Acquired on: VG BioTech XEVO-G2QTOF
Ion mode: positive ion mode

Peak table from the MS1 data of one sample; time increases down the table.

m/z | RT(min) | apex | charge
822.307 | 2.64 | 1.6e2 | -
137.055 | 2.64 | 1.1e2 | -
137.059 | 2.64 | 2.1e2 | -
516.114 | 2.65 | 2.5e2 | -
171.997 | 2.65 | 1.7e2 | -
96.960 | 2.65 | 1.3e2 | -
747.152 | 2.65 | 2.9e2 | -
136.062 | 2.65 | 1.7e2 | -
803.114 | 2.66 | 2.8e2 | -
341.061 | 2.66 | 2.6e2 | -
726.221 | 2.66 | 1.8e2 | -
706.169 | 2.66 | 1.3e2 | -
500.131 | 2.66 | 1.3e2 | -
142.085 | 2.66 | 1.3e2 | -
374.076 | 2.66 | 1.1e2 | -
723.172 | 2.68 | 2.1e2 | -
165.057 | 2.71 | 2.0e2 | -
147.045 | 2.71 | 1.9e2 | -
169.051 | 2.72 | 2.5e2 | -
448.206 | 2.72 | 2.1e2 | -
392.137 | 2.72 | 1.2e2 | -
113.059 | 2.72 | 1.2e2 | -
112.018 | 2.73 | 1.8e2 | -
149.929 | 2.73 | 1.6e2 | -
727.218 | 2.73 | 1.3e2 | -
115.073 | 2.73 | 1.3e2 | -
169.045 | 2.73 | 1.2e2 | -
158.000 | 2.74 | 1.7e2 | -
141.958 | 2.74 | 3.2e2 | -
182.983 | 2.74 | 3.1e2 | -
661.175 | 2.74 | 2.0e2 | -
402.582 | 2.74 | 2.0e2 | -
132.043 | 2.74 | 1.9e2 | -
307.174 | 2.75 | 3.0e2 | -
159.963 | 2.75 | 1.6e2 | -
662.167 | 2.75 | 1.6e2 | -
127.073 | 2.75 | 1.4e2 | -
153.089 | 2.75 | 1.2e2 | -
89.506 | 2.75 | 1.1e2 | -
289.116 | 2.75 | 2.6e2 | -
660.181 | 2.75 | 2.6e2 | -
273.058 | 2.75 | 1.9e2 | -
708.182 | 2.75 | 1.6e2 | -
111.984 | 2.75 | 1.5e2 | -
711.191 | 2.75 | 1.3e2 | -
129.019 | 2.75 | 1.1e2 | -
171.994 | 2.76 | 2.7e2 | -
402.569 | 2.76 | 2.6e2 | -
289.112 | 2.76 | 2.4e2 | -
169.975 | 2.76 | 2.3e2 | -
692.167 | 2.76 | 2.2e2 | -
154.988 | 2.76 | 1.5e2 | -
115.078 | 2.76 | 1.3e2 | -
658.143 | 2.76 | 1.3e2 | -
749.160 | 2.76 | 1.2e2 | -
808.081 | 2.76 | 1.2e2 | -
402.576 | 2.77 | 2.9e2 | -
308.094 | 2.77 | 1.2e2 | -
517.125 | 2.78 | 3.4e2 | -
660.152 | 2.78 | 2.3e2 | -
146.060 | 2.79 | 2.0e2 | -
182.980 | 2.79 | 1.8e2 | -
251.142 | 2.79 | 1.8e2 | -
192.063 | 2.79 | 1.5e2 | -
913.275 | 2.79 | 2.7e2 | -
159.090 | 2.80 | 1.7e2 | -
674.146 | 2.80 | 1.6e2 | -
199.990 | 2.80 | 1.2e2 | -
192.068 | 2.81 | 2.0e2 | -
113.965 | 2.81 | 1.9e2 | -
209.097 | 2.81 | 1.2e2 | -
169.977 | 2.81 | 3.1e2 | -
154.991 | 2.81 | 2.7e2 | -
146.056 | 2.81 | 2.6e2 | -
169.084 | 2.81 | 2.0e2 | -
153.090 | 2.81 | 1.3e2 | -
147.076 | 2.82 | 1.1e2 | -
179.035 | 2.83 | 2.7e2 | -
355.107 | 2.83 | 1.8e2 | -
202.950 | 2.86 | 3.4e2 | -
499.130 | 2.86 | 1.7e2 | -
747.172 | 2.86 | 1.6e2 | -
184.986 | 2.86 | 1.5e2 | -
658.163 | 2.86 | 1.2e2 | -
762.136 | 2.86 | 1.2e2 | -
518.142 | 2.87 | 1.7e2 | -
394.586 | 2.87 | 1.7e2 | -
158.002 | 2.87 | 1.6e2 | -
735.173 | 2.87 | 1.2e2 | -
382.071 | 2.87 | 1.1e2 | -
186.955 | 2.88 | 3.3e2 | -
692.178 | 2.88 | 3.1e2 | -
726.220 | 2.88 | 2.2e2 | -
735.641 | 2.88 | 2.1e2 | -
402.577 | 2.88 | 2.0e2 | -
185.161 | 2.88 | 1.5e2 | -
172.072 | 2.88 | 1.3e2 | -
711.219 | 2.89 | 2.8e2 | -
295.063 | 2.90 | 2.9e2 | -
762.110 | 2.90 | 1.8e2 | 1
174.091 | 2.90 | 1.5e2 | -
723.180 | 2.91 | 2.3e2 | -
724.194 | 2.91 | 1.6e2 | -
131.050 | 2.91 | 1.5e2 | -
721.166 | 2.91 | 2.3e2 | -
113.964 | 2.92 | 2.1e2 | -
154.990 | 2.92 | 2.0e2 | -
153.128 | 2.92 | 1.7e2 | -
242.136 | 2.92 | 1.5e2 | -
726.240 | 2.92 | 1.5e2 | -
151.074 | 2.92 | 1.4e2 | -
706.163 | 2.92 | 1.4e2 | -
186.951 | 2.93 | 2.0e2 | -
251.142 | 2.93 | 1.5e2 | -
708.191 | 2.94 | 2.0e2 | -
141.962 | 2.94 | 2.1e2 | -
774.233 | 2.94 | 1.3e2 | -
466.102 | 2.95 | 1.4e2 | -
629.160 | 2.95 | 2.6e2 | -
149.932 | 2.95 | 1.2e2 | -
129.055 | 2.96 | 1.5e2 | -
186.954 | 2.96 | 3.0e2 | -
127.076 | 2.96 | 1.4e2 | -
153.086 | 2.96 | 1.4e2 | -
169.085 | 2.97 | 1.7e2 | -
156.963 | 2.97 | 1.3e2 | -
181.051 | 2.97 | 3.4e2 | -
111.020 | 2.97 | 3.3e2 | -
515.128 | 2.97 | 2.4e2 | -
449.038 | 2.97 | 2.1e2 | -
370.093 | 2.97 | 1.8e2 | 1
517.136 | 2.98 | 1.5e2 | -
387.160 | 2.98 | 1.5e2 | -
393.054 | 2.98 | 2.0e2 | -
370.087 | 2.98 | 1.4e2 | -
613.181 | 2.98 | 2.8e2 | -
182.986 | 3.01 | 3.5e2 | -
144.082 | 3.01 | 2.2e2 | -
113.964 | 3.01 | 2.0e2 | -
190.957 | 3.01 | 1.2e2 | -
186.958 | 3.02 | 3.0e2 | -
195.992 | 3.02 | 1.1e2 | -
171.992 | 3.02 | 3.2e2 | -
112.017 | 3.02 | 2.5e2 | -
89.508 | 3.03 | 2.0e2 | -
153.127 | 3.03 | 1.9e2 | -
498.017 | 3.04 | 2.3e2 | -
138.054 | 3.04 | 1.7e2 | -
731.187 | 3.06 | 2.8e2 | -
377.079 | 3.06 | 2.6e2 | -
1063.286 | 3.06 | 1.9e2 | -
157.049 | 3.06 | 1.5e2 | -
498.001 | 3.06 | 1.2e2 | -
761.109 | 3.06 | 1.2e2 | -
551.630 | 3.07 | 2.3e2 | -
358.104 | 3.07 | 2.3e2 | -
135.041 | 3.07 | 2.1e2 | -
747.158 | 3.07 | 1.8e2 | -
338.099 | 3.09 | 3.6e2 | -
543.636 | 3.09 | 3.5e2 | -
764.135 | 3.09 | 2.7e2 | -
735.134 | 3.09 | 2.7e2 | -
517.135 | 3.09 | 1.9e2 | -
601.080 | 3.10 | 2.7e2 | -
913.720 | 3.10 | 2.1e2 | -
335.073 | 3.10 | 1.8e2 | -
139.040 | 3.10 | 1.7e2 | -
454.017 | 3.12 | 2.9e2 | -
374.078 | 3.12 | 2.3e2 | -
171.102 | 3.12 | 2.0e2 | -
148.061 | 3.12 | 1.9e2 | -
515.133 | 3.12 | 1.7e2 | -
153.093 | 3.12 | 1.7e2 | -
129.054 | 3.12 | 1.5e2 | -
382.058 | 3.12 | 1.3e2 | -
449.044 | 3.15 | 2.6e2 | -
251.137 | 3.15 | 1.5e2 | -
238.053 | 3.16 | 2.5e2 | -
498.020 | 3.16 | 2.2e2 | -
127.073 | 3.16 | 2.1e2 | -
408.014 | 3.16 | 1.7e2 | -
325.084 | 3.18 | 1.2e2 | -
183.102 | 3.19 | 1.2e2 | -
159.962 | 3.19 | 1.1e2 | -
141.956 | 3.20 | 2.0e2 | -
130.049 | 3.20 | 1.5e2 | -
369.070 | 3.20 | 1.2e2 | -
186.951 | 3.21 | 3.3e2 | -
474.172 | 3.21 | 3.0e2 | -
169.978 | 3.21 | 3.0e2 | -
270.006 | 3.21 | 1.7e2 | -
182.991 | 3.21 | 1.7e2 | -
353.081 | 3.22 | 3.3e2 | -
484.198 | 3.22 | 1.4e2 | -
470.231 | 3.23 | 2.2e2 | -
156.966 | 3.23 | 1.8e2 | -
484.209 | 3.23 | 1.4e2 | -
128.950 | 3.24 | 3.5e2 | -
207.136 | 3.24 | 2.1e2 | -
186.956 | 3.24 | 3.2e2 | -
